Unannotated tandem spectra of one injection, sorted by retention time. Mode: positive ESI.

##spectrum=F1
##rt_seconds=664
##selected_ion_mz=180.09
82.9583 : 3
88.0082 : 6
90.1041 : 4
103.9729 : 5
116.1258 : 3
118.1605 : 6
134.0203 : 6
138.0450 : 20
138.8825 : 11
142.0176 : 6
144.0816 : 7
152.1418 : 7
158.0784 : 5
159.9499 : 2
162.0227 : 65
163.0389 : 100
171.1685 : 6

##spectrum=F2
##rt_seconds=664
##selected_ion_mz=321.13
129.1373 : 8
148.8862 : 10
155.9900 : 48
177.2248 : 7
182.8323 : 6
186.9979 : 7
189.2001 : 5
190.9760 : 14
192.9279 : 25
217.1789 : 6
221.0765 : 4
230.9776 : 26
233.1527 : 6
234.2108 : 4
247.2695 : 7
274.2234 : 11
275.0772 : 29
276.2021 : 17
277.0236 : 14
278.8922 : 56
280.0360 : 14
284.9843 : 16
289.0661 : 9
291.2701 : 10
293.0476 : 8
293.8483 : 10
296.0325 : 10
303.1969 : 100

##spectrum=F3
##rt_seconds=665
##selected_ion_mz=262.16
115.0642 : 3
139.8844 : 11
148.1803 : 3
179.0201 : 7
180.0798 : 3
213.0755 : 13
217.0536 : 4
218.9508 : 15
220.0073 : 100
220.8977 : 63
226.0442 : 4
227.1013 : 11
233.2441 : 4
239.1183 : 4
244.2336 : 21
244.9277 : 26

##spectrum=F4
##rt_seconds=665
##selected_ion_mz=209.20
100.0738 : 3
127.0534 : 100
163.0196 : 6
165.1270 : 3
167.9413 : 4
181.0000 : 5
190.9999 : 18
199.8551 : 2

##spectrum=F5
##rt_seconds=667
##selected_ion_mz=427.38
129.0541 : 12
147.1928 : 3
149.0133 : 3
211.1268 : 3
233.9470 : 2
251.1990 : 6
268.0275 : 2
268.9570 : 100
274.2760 : 4
274.9815 : 3
287.2144 : 49
301.1999 : 2
312.8282 : 3
315.0620 : 2
321.0778 : 4
331.3227 : 3
346.3316 : 5
359.0610 : 3
363.3120 : 3
371.4384 : 9
373.1009 : 3
379.9099 : 3
381.0935 : 8
391.0145 : 7
395.4240 : 3
409.1874 : 11
409.8663 : 3
418.8371 : 19

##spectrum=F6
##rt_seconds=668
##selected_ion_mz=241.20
80.9704 : 20
84.0137 : 6
94.9287 : 5
123.0022 : 100
124.0116 : 5
140.0395 : 25
163.0683 : 2
166.9113 : 4
196.1044 : 4
198.1664 : 2
199.7828 : 6
205.2285 : 3
220.1599 : 3
223.0143 : 34

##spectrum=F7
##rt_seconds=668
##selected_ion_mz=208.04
73.0828 : 4
132.1713 : 5
135.9784 : 2
149.0450 : 16
152.0664 : 4
153.0751 : 4
162.1706 : 10
166.1189 : 7
166.9075 : 100
184.8112 : 16
186.8921 : 17
189.9049 : 15

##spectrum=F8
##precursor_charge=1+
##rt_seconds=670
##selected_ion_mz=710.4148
280.2005 : 2
283.0341 : 3
323.0834 : 7
353.0865 : 3
354.1699 : 6
361.1747 : 3
368.2692 : 6
412.4184 : 3
445.2037 : 3
503.2923 : 3
525.2330 : 4
531.0036 : 4
539.6440 : 7
555.1827 : 7
560.9115 : 11
574.4476 : 3
583.2412 : 3
587.4955 : 5
628.5185 : 13
632.2566 : 3
647.2123 : 9
656.8083 : 5
659.9896 : 5
675.0116 : 6
676.1882 : 5
693.1740 : 19
694.1089 : 100
702.0021 : 15

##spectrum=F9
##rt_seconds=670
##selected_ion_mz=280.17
129.8972 : 2
202.0871 : 4
204.9504 : 4
205.7997 : 12
226.2405 : 2
229.9455 : 4
235.1356 : 10
238.8666 : 10
245.2849 : 3
258.7571 : 2
262.1554 : 9
262.9611 : 100

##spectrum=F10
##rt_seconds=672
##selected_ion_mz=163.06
72.9250 : 15
80.9021 : 8
90.9039 : 25
101.1021 : 3
106.9331 : 34
116.9572 : 100
119.0473 : 4
120.9147 : 30
121.9646 : 96
127.0392 : 4
130.8475 : 6
134.9238 : 19
139.8832 : 13
141.8861 : 11
144.9792 : 56
150.8768 : 3

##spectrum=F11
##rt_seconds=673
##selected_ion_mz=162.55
71.8954 : 10
80.9562 : 2
104.9723 : 4
107.1164 : 3
116.0356 : 2
116.9734 : 11
118.9144 : 46
120.0187 : 100
120.9991 : 23
133.9611 : 4
135.0883 : 6
139.8980 : 5
141.1302 : 7
142.0052 : 38
144.1111 : 21
145.0849 : 23
150.9263 : 23

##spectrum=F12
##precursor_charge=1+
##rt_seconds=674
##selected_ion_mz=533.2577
243.1226 : 2
248.9174 : 5
261.0483 : 3
317.1201 : 4
348.1978 : 11
350.2786 : 5
353.2061 : 33
403.1270 : 25
412.8739 : 4
419.0384 : 4
432.3911 : 7
444.1408 : 11
451.2415 : 4
474.1703 : 5
475.6990 : 7
486.2021 : 4
487.3347 : 33
497.0588 : 7
501.3744 : 10
506.2617 : 11
515.0620 : 100
515.7922 : 23
524.6980 : 21

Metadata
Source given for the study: sea water
MS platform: TSQ Vantage (Thermo Scientific)
Sample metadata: material: surface seawater; method: reverse phase LC, TSQ Vantage SRM, ESI; setting: coastal bay, surface water
Study: MetaboLights MTBLS293 - GNPS Metabolites from surface seawater collected in Narragansett Bay
